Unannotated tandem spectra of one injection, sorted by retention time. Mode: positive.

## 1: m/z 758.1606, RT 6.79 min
ms2 = {184.073: 100, 185.076: 4, 734.567: 8, 735.567: 4, 736.559: 3, 756.549: 6}

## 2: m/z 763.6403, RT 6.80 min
ms2 = {124.999: 4, 184.073: 100, 185.076: 47, 186.077: 35, 187.080: 5, 761.156: 7}

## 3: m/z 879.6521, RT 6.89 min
ms2 = {184.071: 6, 651.532: 88, 792.549: 100, 879.653: 46}

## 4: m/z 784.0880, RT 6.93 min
ms2 = {125.002: 4, 146.981: 5, 184.073: 100, 185.079: 5, 341.295: 4, 504.353: 4, 578.510: 5, 578.535: 3, 599.493: 3, 599.506: 4, 600.492: 27, 601.506: 5, 627.527: 5, 723.486: 5, 724.496: 31, 725.488: 4, 734.566: 5, 735.566: 7, 756.525: 4, 756.566: 7, 757.535: 6, 757.556: 5, 760.573: 16, 761.582: 8, 761.604: 3, 762.580: 6, 762.603: 3, 763.430: 3, 763.463: 3, 763.590: 4, 781.075: 3, 782.555: 3, 782.579: 3, 784.089: 3}

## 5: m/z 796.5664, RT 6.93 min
ms2 = {184.073: 3, 627.529: 5, 652.527: 2, 653.537: 18, 654.541: 18, 655.550: 71, 760.578: 3, 782.562: 4, 796.567: 100}

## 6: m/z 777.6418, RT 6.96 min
ms2 = {184.073: 50, 294.316: 2, 307.303: 2, 308.304: 2, 364.261: 15, 365.264: 11, 385.273: 42, 386.276: 48, 388.297: 2, 390.276: 2, 392.292: 26, 393.295: 22, 413.306: 25, 414.307: 34, 508.286: 3, 509.288: 4, 536.308: 2, 537.312: 3, 627.534: 8, 628.535: 7, 635.535: 2, 636.541: 53, 719.578: 2, 759.552: 6, 768.553: 10, 769.558: 10, 777.637: 100}

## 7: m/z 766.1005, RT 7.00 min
ms2 = {184.072: 71, 186.077: 7, 339.289: 9, 341.307: 3, 361.274: 4, 378.272: 3, 385.270: 5, 577.523: 4, 580.528: 6, 580.547: 18, 581.534: 6, 603.544: 5, 623.501: 11, 624.512: 67, 625.510: 100, 628.551: 10, 651.529: 51, 723.502: 4, 734.561: 4, 748.572: 10, 749.501: 29, 760.549: 5, 761.576: 5, 764.163: 4}

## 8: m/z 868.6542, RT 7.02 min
ms2 = {184.073: 10, 683.596: 2, 810.596: 100, 868.646: 22}

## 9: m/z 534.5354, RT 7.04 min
ms2 = {252.269: 9, 264.269: 100, 282.279: 14, 504.512: 4, 516.513: 12}

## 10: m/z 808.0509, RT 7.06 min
ms2 = {125.000: 4, 146.979: 3, 184.074: 100, 185.077: 13, 385.272: 3, 526.289: 3, 603.532: 3, 624.484: 4, 625.515: 18, 649.526: 2, 651.545: 3, 652.549: 4, 653.561: 3, 665.548: 5, 666.553: 77, 667.552: 11, 720.588: 5, 724.507: 2, 749.506: 23, 749.554: 3, 749.587: 13, 760.576: 6, 761.590: 14, 762.579: 3, 776.551: 2, 782.568: 9, 783.560: 7, 786.595: 19, 787.602: 20, 788.602: 10, 804.977: 3, 806.003: 2}

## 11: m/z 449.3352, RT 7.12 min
ms2 = {59.063: 74, 350.343: 5, 449.337: 100}

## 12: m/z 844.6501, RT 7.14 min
ms2 = {184.073: 11, 786.599: 100, 844.650: 24}

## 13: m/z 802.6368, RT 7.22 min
ms2 = {184.073: 16, 385.273: 16, 418.307: 9, 661.552: 6, 744.587: 100, 759.511: 2}

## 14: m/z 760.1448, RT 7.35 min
ms2 = {124.999: 2, 184.074: 100}

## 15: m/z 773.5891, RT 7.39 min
ms2 = {184.073: 19, 478.330: 2, 506.361: 2, 579.533: 4, 601.512: 6, 605.548: 3, 630.552: 2, 631.562: 4, 632.567: 32, 725.505: 11, 762.596: 74, 763.602: 4, 764.609: 1, 773.597: 100}

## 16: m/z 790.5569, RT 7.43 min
ms2 = {125.000: 6, 184.073: 100, 185.076: 51, 186.077: 24, 385.273: 2, 788.097: 14}

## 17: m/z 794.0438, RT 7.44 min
ms2 = {184.074: 20, 185.076: 8, 186.078: 7, 187.081: 2, 504.341: 3, 605.529: 3, 651.531: 10, 652.536: 100, 653.535: 17, 653.571: 2, 699.269: 3, 735.544: 5, 735.587: 4, 762.596: 3, 789.618: 4, 790.612: 19}

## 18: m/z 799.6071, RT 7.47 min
ms2 = {184.073: 14, 504.345: 3, 605.547: 2, 627.529: 8, 658.574: 8, 751.523: 12, 788.612: 100, 789.615: 9, 790.617: 3, 799.600: 30}

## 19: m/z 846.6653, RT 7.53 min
ms2 = {184.074: 11, 661.607: 3, 788.614: 100, 846.665: 21}

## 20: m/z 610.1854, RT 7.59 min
ms2 = {147.066: 2, 207.031: 1, 221.083: 8, 263.240: 1, 267.000: 8, 281.052: 9, 313.273: 10, 326.964: 2, 337.273: 9, 355.069: 46, 400.984: 7, 415.035: 3, 489.052: 1, 575.503: 17, 577.119: 1, 610.182: 100}

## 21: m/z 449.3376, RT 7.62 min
ms2 = {58.898: 3, 59.063: 74, 350.333: 6, 449.339: 100}

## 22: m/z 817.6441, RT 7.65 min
ms2 = {184.072: 9, 185.075: 3, 186.077: 2, 264.269: 3, 339.287: 1, 590.590: 1, 602.560: 1, 602.588: 5, 604.603: 1, 620.594: 8, 638.612: 1, 730.574: 1, 734.581: 1, 757.488: 2, 759.564: 1, 759.647: 1, 782.646: 23, 800.503: 1, 800.656: 13, 810.611: 1, 817.637: 100}

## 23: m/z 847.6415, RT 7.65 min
ms2 = {184.073: 11, 760.579: 2, 788.609: 8, 789.615: 100}

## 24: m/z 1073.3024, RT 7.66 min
ms2 = {281.043: 2, 341.004: 2, 341.034: 2, 355.060: 9, 355.096: 1, 356.066: 11, 371.091: 1, 371.104: 4, 372.100: 5, 429.072: 1, 429.096: 5, 430.097: 2, 445.112: 4, 445.133: 2, 446.118: 4, 446.130: 1, 504.103: 4, 504.116: 1, 520.144: 7, 663.439: 1, 664.438: 2, 665.438: 2, 665.469: 3, 682.484: 2, 756.567: 3, 786.637: 3, 788.597: 3, 810.596: 6, 1038.261: 5, 1038.278: 11, 1073.307: 100}

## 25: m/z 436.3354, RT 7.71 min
ms2 = {71.086: 2, 88.108: 3, 113.132: 3, 149.023: 68, 167.034: 15, 261.152: 8, 279.155: 15, 279.167: 2, 391.284: 53, 401.221: 5, 419.306: 11, 419.350: 1, 436.338: 100}

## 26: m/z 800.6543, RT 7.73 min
ms2 = {149.021: 3, 162.954: 3, 184.073: 28, 185.073: 2, 264.268: 14, 391.279: 4, 392.286: 7, 393.288: 9, 590.580: 3, 590.597: 3, 602.586: 25, 604.600: 3, 617.522: 2, 620.600: 25, 627.529: 4, 628.537: 4, 638.613: 3, 657.588: 2, 658.571: 4, 658.601: 3, 659.586: 29, 740.501: 3, 741.483: 22, 741.513: 3, 752.500: 2, 782.649: 78, 788.618: 11, 789.614: 17, 790.619: 13, 800.659: 100}

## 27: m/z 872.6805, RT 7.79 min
ms2 = {184.073: 10, 687.628: 7, 813.484: 5, 814.628: 100, 872.685: 41}

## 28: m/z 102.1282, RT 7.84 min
ms2 = {53.007: 1, 57.073: 1, 58.068: 5, 60.048: 61, 60.084: 37, 74.099: 2, 102.129: 100}

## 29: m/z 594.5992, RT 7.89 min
ms2 = {264.268: 20, 280.299: 4, 282.279: 3, 292.300: 46, 310.309: 7, 546.559: 3, 558.556: 11, 576.570: 100}

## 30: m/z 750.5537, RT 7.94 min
ms2 = {86.101: 1, 88.113: 20, 163.080: 1, 184.073: 23, 185.074: 7, 186.077: 3, 361.280: 2, 387.293: 1, 390.283: 1, 609.516: 3, 609.555: 2, 609.578: 2, 616.556: 1, 651.517: 1, 668.523: 1, 692.540: 1, 695.510: 1, 733.594: 2, 748.208: 1, 750.556: 100}

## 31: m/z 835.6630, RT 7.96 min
ms2 = {184.072: 6, 185.076: 1, 652.596: 12, 748.615: 2, 776.590: 20, 832.977: 1, 835.655: 100}

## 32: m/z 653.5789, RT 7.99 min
ms2 = {55.056: 1, 59.064: 34, 60.063: 1, 60.070: 1, 88.118: 4, 262.112: 3, 263.088: 1, 264.278: 2, 311.233: 6, 312.289: 2, 413.266: 2, 576.553: 1, 576.570: 2, 577.557: 5, 577.576: 1, 617.528: 4, 636.552: 2, 653.575: 100}

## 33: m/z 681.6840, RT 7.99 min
ms2 = {88.113: 4, 440.209: 3, 495.257: 5, 496.270: 14, 551.329: 6, 552.328: 13, 576.561: 3, 607.393: 3, 608.394: 25, 664.455: 100, 667.531: 3, 681.681: 21}

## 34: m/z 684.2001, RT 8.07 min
ms2 = {73.048: 1, 147.065: 1, 207.033: 3, 221.083: 4, 266.998: 3, 281.051: 2, 295.099: 1, 324.984: 1, 341.017: 19, 355.067: 11, 400.979: 2, 429.088: 24, 445.123: 1, 474.989: 1, 489.047: 1, 563.069: 1, 682.032: 1, 684.199: 100}

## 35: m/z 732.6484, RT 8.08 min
ms2 = {88.113: 90, 184.071: 100, 185.077: 9, 313.276: 14, 341.302: 13, 392.292: 5, 420.329: 10, 547.329: 8, 591.552: 5, 591.570: 11, 591.596: 4}

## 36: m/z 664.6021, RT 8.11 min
ms2 = {124.976: 3, 203.171: 6, 269.223: 6, 270.228: 8, 288.240: 9, 289.241: 4, 289.255: 3, 311.291: 5, 337.273: 6, 339.286: 14, 341.307: 32, 342.307: 44, 343.313: 29, 361.273: 7, 362.278: 12, 363.291: 14, 365.296: 10, 367.326: 6, 377.254: 7, 439.198: 3, 440.206: 5, 496.250: 7, 496.273: 13, 503.401: 3, 549.483: 6, 549.505: 3, 551.312: 5, 551.340: 5, 552.326: 20, 552.354: 4, 591.504: 4, 608.398: 29, 629.545: 100, 642.576: 4, 646.557: 4, 647.553: 77}

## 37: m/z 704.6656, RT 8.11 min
ms2 = {59.063: 11, 184.076: 3, 185.077: 1, 262.250: 1, 313.269: 2, 392.294: 2, 563.526: 1, 563.552: 1, 628.592: 3, 646.586: 1, 702.412: 1, 704.665: 100}

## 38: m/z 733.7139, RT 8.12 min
ms2 = {88.113: 27, 125.004: 2, 184.072: 29, 185.076: 3, 262.251: 5, 313.270: 8, 314.278: 7, 341.152: 1, 341.304: 10, 342.307: 6, 392.296: 7, 393.279: 2, 393.298: 6, 420.321: 4, 421.329: 5, 437.291: 3, 592.564: 13, 610.583: 2, 628.600: 16, 646.585: 6, 646.610: 4, 715.571: 2, 731.257: 5, 733.717: 100}

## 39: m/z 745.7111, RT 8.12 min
ms2 = {100.111: 11, 124.991: 3, 184.073: 43, 185.074: 4, 262.251: 27, 264.264: 4, 430.332: 5, 604.550: 5, 610.585: 9, 610.605: 6, 628.599: 100, 628.631: 13, 630.540: 2, 641.589: 3, 646.610: 46, 685.467: 3, 685.496: 8, 743.269: 4, 745.701: 48}

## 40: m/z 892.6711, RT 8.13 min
ms2 = {184.072: 11, 791.632: 1, 810.599: 3, 834.597: 17, 834.689: 1, 892.673: 100}

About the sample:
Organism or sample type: Mus musculus
Study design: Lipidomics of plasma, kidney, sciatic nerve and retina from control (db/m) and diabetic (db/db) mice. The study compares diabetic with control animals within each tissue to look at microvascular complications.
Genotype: db/db
Enos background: +/+
Material: retina
Health: diabetic
Title: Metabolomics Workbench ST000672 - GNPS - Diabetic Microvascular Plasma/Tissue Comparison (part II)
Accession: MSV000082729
